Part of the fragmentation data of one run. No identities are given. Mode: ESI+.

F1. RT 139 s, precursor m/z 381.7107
<110.0736, 61> <119.0500, 61> <129.1030, 325> <136.0753, 1000> <137.0796, 86> <146.0919, 45> <147.0451, 127> <155.0842, 65> <169.1065, 49> <173.1291, 60> <181.0963, 166> <215.1381, 369> <216.1418, 46> <222.1229, 49> <232.1389, 46> <239.1145, 57> <239.1525, 161> <240.1361, 173> <292.1322, 63> <362.1836, 45> <367.2108, 66> <379.2098, 66>

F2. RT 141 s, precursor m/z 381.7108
<119.0489, 142> <129.0653, 39> <129.1018, 298> <136.0758, 1000> <137.0782, 56> <146.0943, 42> <147.0445, 94> <169.1353, 37> <181.0976, 147> <211.1183, 47> <215.1386, 458> <239.1131, 61> <239.1492, 151> <240.0980, 64> <240.1329, 181> <257.1245, 43> <258.0717, 41> <292.1295, 55> <343.2336, 79> <351.1656, 42> <367.2097, 42> <379.2123, 41>

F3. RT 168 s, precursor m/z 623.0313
<269.9365, 41> <289.9439, 83> <290.9270, 42> <291.9384, 44> <329.9573, 41> <331.9541, 113> <351.9588, 93> <353.9567, 46> <393.9697, 231> <395.9680, 40> <413.9767, 138> <415.9719, 125> <455.9871, 179> <457.9834, 55> <475.9926, 232> <477.9886, 406> <478.9906, 39> <540.0057, 1000> <541.0072, 115> <558.0155, 317> <559.0199, 40> <623.0314, 952>

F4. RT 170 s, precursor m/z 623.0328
<269.9378, 43> <287.9473, 56> <289.9438, 51> <290.9288, 48> <291.9404, 52> <331.9544, 123> <333.9508, 54> <351.9616, 90> <353.9569, 48> <393.9706, 247> <395.9673, 41> <413.9780, 190> <415.9731, 152> <455.9883, 207> <457.9839, 59> <475.9935, 247> <477.9905, 419> <540.0072, 1000> <541.0078, 110> <558.0182, 358> <559.0250, 43> <623.0333, 984>

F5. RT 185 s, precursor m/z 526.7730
<110.0709, 182> <127.0859, 46> <178.1351, 68> <195.1124, 70> <203.1013, 1000> <204.1063, 110> <223.1557, 275> <226.1188, 76> <227.1082, 52> <239.1520, 44> <242.1491, 50> <244.1594, 75> <251.1524, 130> <258.1465, 46> <266.1504, 54> <341.2181, 236> <361.1966, 80> <428.2206, 49> <430.2316, 46> <455.2157, 53> <483.2209, 50> <526.7664, 45>

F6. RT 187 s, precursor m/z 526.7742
<110.0700, 175> <141.0710, 57> <169.0990, 57> <178.1368, 57> <203.1022, 1000> <204.1061, 94> <223.1562, 388> <239.1524, 78> <242.1519, 57> <244.1272, 82> <244.1664, 130> <251.1525, 258> <270.1948, 54> <280.1328, 57> <301.1515, 52> <311.2080, 56> <341.2210, 97> <361.1985, 94> <373.1695, 66> <412.2278, 64> <430.2219, 100> <501.2387, 89>

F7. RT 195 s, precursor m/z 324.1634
<110.0730, 83> <112.0886, 58> <120.0819, 56> <129.1020, 55> <176.1200, 46> <183.1206, 75> <183.1495, 84> <195.0798, 46> <200.1501, 159> <210.0878, 55> <213.0877, 98> <227.1064, 76> <229.1569, 164> <231.1228, 150> <232.1326, 71> <237.1308, 45> <249.0895, 50> <254.1284, 47> <255.1049, 53> <271.1499, 82> <272.1347, 1000> <273.1371, 146>

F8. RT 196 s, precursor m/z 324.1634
<110.0705, 54> <112.0861, 40> <120.0818, 50> <129.1037, 40> <174.1376, 30> <182.0446, 26> <183.1221, 46> <183.1497, 96> <195.0783, 28> <200.1496, 70> <212.1013, 27> <213.0883, 94> <227.1109, 44> <229.1539, 93> <231.1230, 71> <232.1280, 33> <254.1264, 38> <255.1082, 74> <271.1508, 62> <272.1353, 1000> <273.1390, 142> <274.1385, 35>

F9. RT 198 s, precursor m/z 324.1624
<112.0883, 44> <155.0866, 24> <157.1090, 32> <174.1352, 23> <178.0900, 35> <183.1232, 27> <183.1493, 111> <195.0775, 37> <200.1507, 93> <210.0878, 39> <213.0873, 92> <227.1144, 33> <229.1534, 94> <231.1230, 46> <244.1362, 26> <245.1495, 21> <254.1270, 30> <255.1086, 63> <269.1605, 21> <271.1511, 67> <272.1355, 1000> <273.1374, 132>

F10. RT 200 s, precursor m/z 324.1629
<112.0861, 45> <155.0863, 20> <178.0892, 29> <183.1232, 31> <183.1484, 74> <195.0765, 28> <200.1506, 89> <210.0873, 42> <212.1035, 28> <213.0871, 97> <227.1127, 34> <229.1550, 86> <244.1397, 26> <245.1470, 26> <254.1233, 28> <255.1083, 65> <269.1606, 26> <271.1518, 62> <272.1354, 1000> <273.1376, 120> <292.1650, 25>

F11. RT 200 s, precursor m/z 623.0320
<269.9355, 37> <289.9447, 42> <291.9406, 42> <329.9579, 37> <331.9529, 99> <333.9493, 35> <351.9594, 64> <353.9563, 48> <373.9613, 40> <393.9708, 192> <395.9628, 46> <413.9768, 121> <415.9713, 123> <455.9864, 170> <457.9840, 54> <475.9925, 186> <477.9886, 344> <478.9880, 39> <540.0054, 875> <541.0085, 100> <558.0136, 273> <623.0316, 1000>

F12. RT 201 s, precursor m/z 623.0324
<269.9362, 54> <287.9485, 42> <289.9405, 61> <290.9280, 42> <291.9379, 42> <329.9570, 46> <331.9543, 118> <351.9590, 75> <353.9561, 49> <393.9715, 234> <395.9664, 41> <413.9758, 151> <415.9724, 120> <455.9888, 219> <457.9829, 63> <475.9942, 217> <477.9897, 382> <478.9870, 51> <540.0068, 1000> <541.0092, 128> <558.0173, 358> <623.0333, 955>

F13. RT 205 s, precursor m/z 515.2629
<110.0715, 882> <115.0863, 145> <129.1008, 353> <147.0777, 190> <147.1134, 271> <155.0789, 182> <171.0738, 146> <195.0934, 99> <203.1064, 111> <215.1363, 394> <226.1540, 328> <244.1328, 277> <244.1642, 1000> <254.1534, 103> <259.0941, 176> <266.1626, 271> <272.1622, 102> <302.1398, 132> <347.1613, 136> <385.2093, 109> <417.1740, 107> <515.2612, 206>

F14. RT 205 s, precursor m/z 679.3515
<110.0715, 439> <155.0909, 269> <171.0755, 113> <175.1191, 190> <186.0852, 168> <244.1274, 743> <245.1302, 198> <248.1102, 108> <249.0963, 264> <266.1248, 833> <267.1289, 141> <287.1350, 95> <305.1388, 194> <323.1457, 453> <324.1477, 90> <401.2002, 83> <408.2351, 765> <436.2306, 1000> <437.2304, 243> <457.2029, 312> <474.2370, 91> <679.3471, 787>

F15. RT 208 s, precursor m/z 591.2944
<110.0720, 230> <148.0601, 66> <157.0971, 114> <178.1332, 76> <185.0916, 246> <223.1537, 439> <224.1565, 45> <235.0917, 320> <239.1492, 84> <240.1347, 56> <251.1498, 265> <314.1339, 70> <332.1444, 1000> <333.1467, 167> <361.1988, 143> <379.2089, 100> <411.7266, 51> <424.7174, 101> <425.2184, 57> <431.2140, 44> <501.2279, 80> <591.2943, 215>

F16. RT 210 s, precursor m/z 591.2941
<110.0709, 242> <147.0776, 79> <148.0597, 71> <157.0964, 139> <171.0748, 122> <178.1320, 73> <185.0927, 187> <223.1548, 445> <235.0928, 354> <239.1472, 84> <240.1315, 86> <244.1281, 110> <251.1494, 249> <332.1457, 1000> <333.1473, 208> <361.1987, 125> <379.2089, 88> <430.2302, 105> <431.2312, 116> <507.2940, 71> <589.3079, 126> <591.2906, 166>

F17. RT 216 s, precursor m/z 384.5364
<101.0714, 220> <110.0717, 746> <155.0927, 380> <183.1492, 251> <199.1075, 162> <207.1234, 164> <209.0924, 82> <217.1186, 412> <235.1192, 386> <237.1267, 184> <248.1151, 79> <249.0978, 276> <259.1355, 577> <266.1246, 1000> <267.1276, 107> <296.1620, 232> <301.1561, 95> <314.1713, 93> <315.1535, 317> <345.1665, 104> <363.1786, 564> <363.6829, 85>

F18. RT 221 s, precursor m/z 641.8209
<217.1178, 326> <218.1208, 33> <235.1193, 62> <252.0796, 30> <266.1243, 34> <269.1058, 169> <314.1703, 1000> <315.1734, 160> <363.1767, 94> <380.1707, 145> <380.6720, 60> <391.1707, 29> <397.1646, 148> <398.1676, 30> <428.6979, 46> <471.2412, 47> <485.2390, 102> <485.7406, 65> <533.7666, 44> <573.3134, 84> <631.2755, 47> <641.8210, 207>

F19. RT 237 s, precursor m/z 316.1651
<102.0919, 31> <104.0532, 24> <112.0877, 42> <157.1086, 27> <183.1243, 79> <195.0769, 32> <200.1509, 126> <213.0880, 123> <227.1143, 58> <229.1555, 85> <255.1096, 88> <272.1360, 1000> <273.1391, 127>

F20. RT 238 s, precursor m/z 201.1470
<98.0598, 88> <112.0872, 311> <113.0919, 40> <115.0900, 82> <116.0697, 99> <130.0989, 110> <138.0643, 66> <138.1272, 44> <141.1047, 35> <143.0834, 41> <156.1075, 69> <157.1085, 59> <158.0927, 98> <166.1223, 78> <173.1254, 37> <175.1178, 1000> <176.1219, 116> <182.1667, 50> <183.1500, 75> <184.1281, 38> <185.1011, 114> <194.1138, 156>

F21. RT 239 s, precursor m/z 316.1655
<102.0914, 45> <112.0865, 45> <120.0811, 31> <129.1026, 43> <157.1081, 51> <159.1135, 26> <173.1283, 40> <183.1232, 76> <183.1484, 36> <195.0762, 29> <200.1509, 114> <213.0873, 122> <227.1130, 63> <229.1549, 103> <240.1351, 29> <255.1084, 85> <259.1560, 49> <272.1354, 1000> <273.1378, 120> <276.1825, 48> <287.1510, 23> <304.1760, 78>

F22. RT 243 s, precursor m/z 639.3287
<155.0810, 50> <171.0763, 132> <183.1493, 104> <211.1442, 48> <217.1177, 98> <244.1281, 50> <258.1447, 91> <268.1294, 50> <286.1392, 72> <314.1710, 250> <353.2177, 137> <381.2132, 85> <411.7276, 217> <412.2291, 104> <438.2345, 70> <496.7619, 1000> <497.2628, 562> <497.7650, 172> <555.2866, 196> <612.3104, 409> <613.3121, 130> <639.3287, 101>

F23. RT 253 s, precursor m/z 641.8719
<147.0765, 108> <173.1287, 75> <198.1245, 22> <201.1236, 41> <226.1185, 84> <227.1033, 54> <244.1292, 1000> <245.1322, 120> <314.1703, 32> <329.1820, 69> <355.1609, 37> <357.1750, 20> <375.1878, 31> <440.2494, 34> <472.2400, 151> <473.2428, 32> <640.3668, 27>

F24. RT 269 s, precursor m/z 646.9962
<120.0805, 143> <155.0823, 105> <183.1481, 130> <211.1426, 168> <212.1402, 102> <226.1179, 133> <230.1121, 142> <244.1282, 104> <266.1233, 129> <302.1689, 170> <323.1704, 163> <331.1597, 204> <341.1800, 112> <343.1965, 377> <350.1714, 111> <419.7197, 107> <428.2126, 529> <429.2144, 150> <447.2219, 1000> <448.2249, 313> <644.3321, 150> <645.3433, 134>

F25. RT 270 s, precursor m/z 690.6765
<120.0809, 118> <195.1125, 113> <212.1393, 122> <226.1194, 153> <244.1300, 83> <269.1069, 143> <323.1716, 235> <331.1621, 293> <341.1811, 147> <380.1722, 101> <395.2299, 98> <397.1654, 98> <428.2142, 1000> <429.2159, 235> <485.2404, 116> <526.2693, 83> <623.8135, 76> <632.8174, 85> <673.3427, 156> <682.3506, 166> <682.8546, 134> <687.3992, 123>

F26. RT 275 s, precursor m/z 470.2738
<127.0867, 82> <155.0819, 147> <183.1487, 60> <226.1549, 29> <229.1543, 1000> <230.1573, 126> <240.1572, 27> <245.1284, 46> <254.1510, 39> <313.6915, 34> <342.2026, 123> <342.7044, 42> <356.1984, 31> <382.2564, 43> <390.7298, 39> <393.2239, 37> <404.7277, 37> <410.2505, 136> <411.2550, 32> <427.2791, 31> <439.2761, 40> <467.2719, 80>

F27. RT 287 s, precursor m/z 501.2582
<120.0803, 58> <133.0603, 67> <136.0751, 107> <155.0809, 156> <183.1488, 185> <213.0862, 241> <215.1378, 48> <217.1332, 97> <229.1539, 68> <230.1129, 1000> <231.1153, 101> <233.1277, 129> <240.1701, 66> <245.1275, 101> <252.1339, 140> <261.1222, 134> <301.1914, 68> <337.2223, 287> <365.2176, 123> <399.2019, 49> <408.1924, 68> <476.2530, 46>

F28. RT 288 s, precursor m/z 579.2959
<155.0817, 76> <167.0804, 54> <169.0975, 51> <183.1489, 92> <185.1638, 89> <211.1437, 51> <212.1028, 101> <213.1597, 35> <217.1323, 63> <229.1540, 1000> <230.1138, 50> <230.1576, 152> <245.1284, 42> <287.1315, 68> <302.1494, 37> <309.1442, 69> <320.1594, 128> <337.2220, 37> <373.1717, 35> <383.2276, 48> <440.2503, 35> <534.2177, 95>

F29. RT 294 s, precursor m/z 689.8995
<183.1487, 42> <199.1069, 47> <209.0918, 58> <212.1022, 119> <217.0807, 126> <229.1538, 1000> <230.1128, 54> <230.1570, 149> <280.1644, 92> <288.1184, 60> <308.1597, 40> <326.1690, 65> <393.2484, 65> <421.2442, 42> <440.2498, 168> <441.2531, 45> <478.2642, 38> <534.2189, 75> <647.3024, 44> <686.3757, 89> <687.3735, 63> <689.9005, 78>

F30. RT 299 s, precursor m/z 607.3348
<136.0753, 68> <155.0815, 48> <183.1482, 77> <185.1643, 93> <211.1435, 30> <213.0865, 110> <213.1591, 104> <217.1327, 64> <230.1129, 1000> <231.1162, 105> <245.1275, 49> <252.1334, 55> <261.1227, 30> <337.2227, 197> <338.2242, 38> <365.2168, 177> <366.2192, 32> <376.2220, 39> <399.2012, 49> <408.1906, 29> <581.3434, 38> <594.3241, 75>

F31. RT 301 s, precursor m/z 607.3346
<133.0606, 30> <136.0755, 68> <155.0810, 46> <183.1486, 83> <185.1640, 95> <213.0863, 107> <213.1592, 130> <217.1328, 68> <230.1130, 1000> <231.1160, 114> <245.1281, 64> <252.1344, 55> <261.1222, 35> <337.2226, 203> <338.2261, 42> <365.2172, 169> <366.2207, 36> <376.2217, 42> <399.2014, 59> <408.1913, 32> <581.3426, 37> <594.3237, 71>

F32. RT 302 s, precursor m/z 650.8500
<155.0812, 36> <173.1274, 104> <183.1485, 57> <201.1228, 283> <213.0864, 95> <230.1130, 1000> <231.1160, 118> <245.1282, 46> <252.1342, 48> <300.1907, 267> <301.1945, 47> <337.2221, 209> <338.2264, 37> <365.2172, 179> <366.2198, 44> <399.2001, 37> <463.2543, 42> <581.3428, 36> <594.3226, 132> <595.3266, 45> <609.3382, 98> <610.3412, 36>

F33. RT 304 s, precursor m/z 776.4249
<230.1126, 129> <245.1127, 1000> <246.1160, 113> <296.1957, 67> <331.1605, 98> <342.1803, 35> <355.1598, 35> <395.2641, 64> <397.2455, 35> <455.2647, 58> <496.3098, 46> <583.3228, 284> <584.3265, 96> <608.3391, 45> <626.3508, 108> <627.3511, 39> <682.3909, 34> <707.4077, 139> <708.4066, 71> <725.4172, 334> <726.4214, 129> <727.4235, 33>

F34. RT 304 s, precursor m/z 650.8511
<173.1283, 105> <183.1486, 68> <201.1225, 268> <213.0864, 99> <217.1335, 41> <229.1547, 42> <230.1130, 1000> <231.1165, 105> <244.1294, 67> <245.1274, 49> <252.1346, 40> <300.1915, 237> <301.1940, 40> <337.2231, 204> <365.2180, 187> <366.2201, 38> <399.2022, 38> <463.2563, 41> <581.3421, 40> <594.3224, 123> <609.3378, 93> <610.3417, 38>

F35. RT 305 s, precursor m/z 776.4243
<229.1535, 51> <230.1124, 137> <245.1125, 1000> <246.1155, 109> <279.0901, 36> <296.1957, 75> <331.1612, 112> <342.1798, 36> <373.1699, 40> <395.2638, 57> <430.2293, 36> <455.2646, 57> <496.3089, 38> <583.3221, 261> <584.3260, 115> <608.3422, 51> <626.3505, 98> <627.3530, 46> <707.4072, 122> <708.4055, 69> <725.4174, 271> <726.4196, 127>

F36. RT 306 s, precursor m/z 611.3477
<169.1334, 72> <197.1280, 135> <209.0917, 34> <242.1494, 31> <245.1130, 1000> <246.1160, 118> <295.1884, 38> <296.1964, 192> <297.1989, 34> <342.1811, 106> <355.1613, 40> <367.2701, 31> <395.2643, 94> <427.2701, 45> <455.2648, 111> <456.2690, 34> <472.2914, 38> <486.2697, 29> <492.3169, 53> <555.3278, 33> <583.3227, 179> <584.3247, 59>

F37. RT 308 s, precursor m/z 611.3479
<120.0803, 30> <148.0605, 32> <169.1334, 74> <197.1280, 152> <209.0921, 34> <229.1547, 40> <245.1132, 1000> <246.1167, 122> <295.1879, 38> <296.1964, 202> <342.1801, 108> <355.1609, 48> <367.2691, 30> <395.2648, 103> <427.2697, 45> <455.2653, 110> <456.2682, 30> <472.2923, 43> <492.3181, 57> <555.3294, 36> <583.3239, 177> <584.3271, 68>

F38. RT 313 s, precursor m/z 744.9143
<169.1335, 395> <170.1367, 46> <197.1282, 126> <229.1546, 1000> <230.1579, 125> <310.2126, 52> <338.1349, 319> <339.1382, 59> <409.2079, 375> <410.2123, 82> <437.2028, 663> <438.2063, 158> <526.8159, 72> <527.3176, 43> <550.2859, 222> <551.2904, 68> <607.3079, 106> <624.8767, 144> <625.3785, 132> <625.8804, 50> <686.3983, 121> <687.4012, 44>

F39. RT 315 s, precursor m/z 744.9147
<169.1333, 404> <197.1283, 112> <229.1543, 1000> <230.1574, 134> <310.2121, 54> <338.1344, 325> <339.1374, 53> <367.2338, 45> <409.2078, 381> <410.2107, 90> <437.2025, 656> <438.2047, 159> <526.8179, 64> <527.3178, 42> <530.2993, 47> <550.2865, 204> <551.2905, 77> <607.3069, 107> <624.8779, 133> <625.3770, 107> <686.3977, 110> <687.4006, 42>

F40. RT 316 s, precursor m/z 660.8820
<169.1329, 79> <197.1279, 218> <199.1075, 197> <227.1027, 446> <228.1055, 55> <229.1172, 126> <242.1488, 46> <245.1176, 66> <247.1280, 68> <296.1963, 302> <297.1978, 46> <326.1698, 60> <342.1798, 103> <344.1808, 1000> <345.1833, 148> <367.2691, 55> <395.2643, 173> <455.2642, 137> <492.3168, 68> <555.3290, 50> <583.3227, 288> <584.3253, 97>

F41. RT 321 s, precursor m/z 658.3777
<120.0795, 49> <169.1344, 48> <183.1483, 48> <197.1280, 56> <211.1446, 71> <217.1331, 56> <227.1029, 50> <245.1136, 1000> <246.1174, 125> <332.1466, 89> <342.1812, 165> <344.1830, 60> <427.2702, 69> <455.2652, 172> <456.2675, 50> <472.2896, 100> <555.3280, 64> <583.3233, 349> <584.3271, 123> <638.3499, 70> <655.3876, 92> <656.3861, 48>

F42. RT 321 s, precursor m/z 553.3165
<116.0706, 68> <136.0749, 42> <183.1490, 82> <195.1134, 47> <211.1437, 51> <215.1391, 1000> <216.1399, 89> <226.1551, 340> <227.1585, 46> <229.1551, 123> <230.1143, 54> <233.1311, 49> <245.1196, 47> <254.1502, 128> <308.1974, 119> <316.1844, 59> <326.2078, 68> <365.2131, 47> <391.2353, 125> <409.2432, 111> <519.2927, 43> <537.2999, 81>

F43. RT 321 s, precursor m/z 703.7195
<169.1327, 97> <183.1467, 99> <199.1061, 84> <200.1384, 633> <201.1450, 101> <211.1412, 129> <212.1026, 113> <215.1384, 106> <227.1024, 152> <228.1336, 221> <229.1541, 404> <230.1127, 167> <244.1291, 267> <245.1134, 1000> <344.1824, 232> <425.2061, 107> <583.3242, 177> <584.3219, 108> <638.3461, 208> <700.3613, 295> <700.4080, 166> <701.3660, 261>

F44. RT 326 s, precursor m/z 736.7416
<169.1331, 72> <183.1119, 103> <199.1086, 83> <200.1390, 1000> <201.1401, 70> <213.1220, 109> <227.1012, 216> <228.1339, 400> <229.1539, 126> <230.1134, 73> <245.1146, 133> <296.1971, 80> <342.1825, 100> <344.1809, 617> <345.1837, 118> <455.2646, 92> <474.7434, 288> <475.2457, 149> <583.3226, 279> <584.3268, 124> <620.3400, 79> <638.3541, 197>

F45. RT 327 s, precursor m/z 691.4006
<199.1069, 253> <211.1443, 156> <215.1386, 831> <227.1017, 418> <229.1179, 136> <245.1268, 130> <272.1605, 572> <280.1647, 175> <342.1798, 252> <344.1813, 1000> <345.1854, 194> <385.2436, 182> <393.2482, 310> <421.2442, 261> <455.2647, 320> <472.2914, 153> <478.2654, 503> <479.2691, 140> <486.2733, 130> <583.3232, 874> <584.3246, 285> <638.3500, 123>

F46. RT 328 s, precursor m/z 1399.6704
<212.1007, 77> <215.1393, 87> <229.1558, 169> <326.2062, 80> <344.1794, 95> <385.2424, 134> <437.2053, 78> <440.2492, 1000> <441.2543, 243> <550.2863, 203> <553.3364, 129> <581.3625, 105> <607.3088, 160> <647.2982, 79> <821.4388, 247> <822.4407, 118> <847.3445, 319> <848.3475, 140> <960.4290, 738> <961.4310, 360> <962.4377, 151> <1399.6716, 331>

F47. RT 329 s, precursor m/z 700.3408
<167.0809, 41> <183.1494, 81> <211.1438, 60> <212.1027, 251> <215.1012, 41> <229.1538, 1000> <230.1568, 132> <243.0961, 133> <245.1149, 63> <314.1353, 170> <326.1709, 41> <343.1977, 72> <344.1795, 66> <440.2496, 285> <441.2505, 71> <480.2093, 39> <498.2151, 60> <516.2081, 40> <534.2196, 198> <535.2195, 55> <627.2751, 47> <647.3018, 68>

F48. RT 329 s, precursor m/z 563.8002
<133.0602, 60> <155.0815, 109> <162.0912, 137> <171.1494, 50> <183.1494, 132> <213.0869, 145> <217.1336, 121> <229.1556, 71> <230.1128, 1000> <231.1154, 118> <245.1274, 115> <252.1351, 76> <261.1586, 321> <262.1635, 56> <289.1545, 295> <290.1572, 53> <337.2219, 272> <338.2275, 52> <365.2178, 177> <386.2068, 101> <399.1997, 150> <533.2758, 48>

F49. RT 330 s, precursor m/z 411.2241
<102.0552, 47> <127.0862, 118> <155.0802, 229> <167.0811, 227> <169.1331, 1000> <170.1364, 112> <195.0756, 314> <197.1275, 466> <213.0860, 275> <215.1386, 742> <216.1424, 98> <241.0814, 191> <254.1486, 69> <268.1678, 51> <272.1606, 241> <292.1295, 64> <310.2118, 84> <338.1342, 245> <339.2379, 50> <367.2336, 354> <368.2350, 75> <409.2083, 138>

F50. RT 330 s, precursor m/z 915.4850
<155.0813, 36> <186.0750, 51> <204.0856, 67> <217.1326, 116> <229.1539, 290> <245.1144, 239> <261.1593, 178> <274.0908, 131> <286.1746, 98> <289.1539, 390> <290.1586, 77> <342.1817, 42> <383.2277, 1000> <384.2309, 228> <386.2069, 147> <399.2026, 98> <530.2962, 37> <533.2725, 89> <583.3212, 82> <627.3483, 274> <628.3500, 99> <915.4939, 74>

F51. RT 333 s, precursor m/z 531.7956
<112.1134, 62> <169.1347, 64> <183.1136, 185> <183.1473, 76> <195.1129, 76> <197.1291, 55> <211.1073, 47> <211.1440, 69> <215.1392, 1000> <216.1408, 106> <229.1547, 507> <230.1130, 63> <230.1582, 89> <272.1617, 55> <275.1755, 224> <276.1789, 42> <308.1958, 104> <312.1895, 46> <316.1884, 56> <391.2306, 46> <409.2451, 109> <426.2735, 48>

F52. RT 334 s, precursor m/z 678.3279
<157.0979, 46> <167.0818, 71> <183.1478, 46> <185.0927, 60> <199.0708, 179> <212.1027, 183> <229.1544, 1000> <230.1581, 128> <242.1127, 55> <244.1292, 85> <270.1074, 107> <314.1490, 49> <419.1943, 45> <436.1816, 51> <440.2497, 247> <441.2520, 58> <516.2073, 78> <534.2193, 251> <535.2213, 65> <583.2504, 49> <647.3027, 135> <648.3063, 63>

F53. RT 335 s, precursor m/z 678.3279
<157.0962, 41> <167.0813, 91> <183.1496, 48> <185.0913, 48> <199.0713, 212> <212.1027, 173> <229.1542, 1000> <230.1570, 152> <242.1124, 56> <244.1300, 92> <245.1310, 48> <270.1084, 94> <309.1458, 47> <314.1504, 44> <436.1803, 55> <440.2503, 218> <441.2512, 52> <516.2081, 66> <534.2198, 249> <535.2231, 86> <647.3036, 145> <648.3094, 46>

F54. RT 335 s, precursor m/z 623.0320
<183.1484, 61> <229.1546, 57> <263.1054, 40> <287.9471, 46> <289.9430, 49> <329.9596, 46> <331.9535, 94> <351.9593, 69> <373.9644, 54> <393.9687, 224> <395.9693, 55> <413.9759, 138> <415.9708, 127> <455.9865, 210> <457.9827, 58> <475.9913, 218> <477.9889, 342> <478.9851, 40> <540.0048, 951> <541.0082, 136> <558.0154, 346> <623.0309, 1000>

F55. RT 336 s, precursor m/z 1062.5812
<215.1393, 346> <216.1403, 169> <229.1544, 370> <230.1128, 211> <244.1265, 277> <245.1169, 359> <308.1957, 169> <344.1812, 292> <360.1923, 150> <409.2442, 367> <410.2469, 153> <455.2628, 166> <519.2959, 333> <537.3046, 318> <583.3240, 262> <610.3570, 159> <619.3429, 147> <638.3502, 1000> <639.3591, 326> <848.4476, 379> <852.4836, 849> <853.4839, 620>

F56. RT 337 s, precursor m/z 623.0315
<125.9922, 35> <229.1531, 54> <269.9355, 37> <289.9431, 69> <291.9374, 39> <331.9541, 97> <351.9590, 84> <353.9542, 41> <373.9643, 41> <393.9710, 176> <395.9663, 38> <413.9778, 111> <415.9719, 118> <455.9858, 194> <457.9826, 53> <475.9934, 196> <477.9893, 343> <478.9902, 46> <540.0056, 1000> <541.0103, 117> <558.0172, 310> <623.0317, 938>

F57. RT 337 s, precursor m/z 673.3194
<147.0760, 167> <183.1478, 32> <197.1269, 26> <226.1202, 26> <227.1043, 67> <229.1556, 57> <230.1135, 20> <244.1293, 1000> <245.1312, 125> <267.1344, 249> <268.1362, 34> <670.4122, 34>

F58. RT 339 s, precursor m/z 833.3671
<136.0760, 102> <185.0924, 93> <197.1293, 33> <215.1383, 43> <225.1235, 74> <229.1540, 217> <230.1134, 35> <244.1282, 43> <245.1154, 43> <260.1234, 1000> <261.1262, 148> <326.2043, 108> <340.1501, 295> <341.1547, 65> <360.1932, 52> <383.1919, 177> <384.1945, 37> <411.1861, 465> <412.1884, 103> <423.1866, 54> <574.2522, 99> <575.2538, 34>

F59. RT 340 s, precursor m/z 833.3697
<136.0748, 118> <185.0918, 102> <197.1291, 68> <211.1440, 52> <215.1395, 86> <217.1328, 56> <225.1248, 61> <229.1547, 175> <230.1153, 76> <244.1282, 73> <245.1125, 67> <260.1238, 1000> <261.1276, 114> <263.1391, 61> <326.2096, 148> <340.1511, 297> <360.1926, 119> <383.1899, 182> <411.1876, 426> <412.1878, 82> <423.1895, 79> <574.2509, 73>

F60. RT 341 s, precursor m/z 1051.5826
<225.1609, 120> <229.1548, 93> <244.1266, 55> <245.1130, 284> <342.1793, 154> <356.1492, 58> <360.1929, 64> <373.1731, 122> <383.2278, 111> <455.2637, 270> <456.2692, 85> <566.3269, 59> <583.3232, 1000> <584.3251, 305> <624.2457, 52> <679.4240, 74> <807.4791, 219> <808.4779, 103> <827.4285, 721> <828.4292, 342> <829.4327, 104> <1051.5800, 170>

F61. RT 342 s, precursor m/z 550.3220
<120.0808, 102> <144.1016, 104> <181.0982, 90> <183.1494, 135> <197.1290, 33> <199.1052, 32> <209.0922, 56> <211.1398, 71> <215.1395, 31> <217.1310, 67> <226.1187, 128> <227.1010, 55> <229.1543, 1000> <230.1144, 44> <230.1565, 125> <245.1143, 169> <246.1204, 35> <322.1716, 32> <342.1796, 102> <343.1807, 55> <344.1788, 46> <455.2661, 46>

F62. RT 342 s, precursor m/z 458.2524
<127.0849, 79> <155.0810, 138> <162.0904, 662> <183.1478, 94> <217.1331, 507> <218.1369, 111> <229.1547, 833> <230.1568, 112> <245.1286, 561> <246.1308, 72> <259.1420, 72> <261.1601, 1000> <262.1617, 211> <286.1768, 122> <289.1552, 763> <290.1616, 131> <302.1503, 157> <371.2036, 71> <383.2274, 176> <386.2084, 153> <399.2022, 325> <400.2047, 79>

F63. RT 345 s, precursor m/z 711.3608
<195.1131, 73> <212.1393, 85> <226.1180, 115> <229.1543, 99> <278.1496, 75> <296.1607, 72> <314.1339, 72> <323.1721, 186> <331.1594, 242> <391.2335, 81> <395.2275, 64> <419.2282, 75> <428.2130, 1000> <429.2156, 244> <526.2678, 97> <575.2846, 69> <599.3163, 164> <617.3260, 87> <673.3376, 208> <674.3390, 87> <698.3839, 186> <699.3850, 69>

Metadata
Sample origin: Cutibacterium acnes
Acquired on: maXis
Extract: methanol-water (4:1)
Strain: KPA171202
Method: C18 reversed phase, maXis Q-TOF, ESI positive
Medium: BHI with XAD16
Material: culture XAD16 extract
Setting: anaerobic
Treatment: monoculture
Data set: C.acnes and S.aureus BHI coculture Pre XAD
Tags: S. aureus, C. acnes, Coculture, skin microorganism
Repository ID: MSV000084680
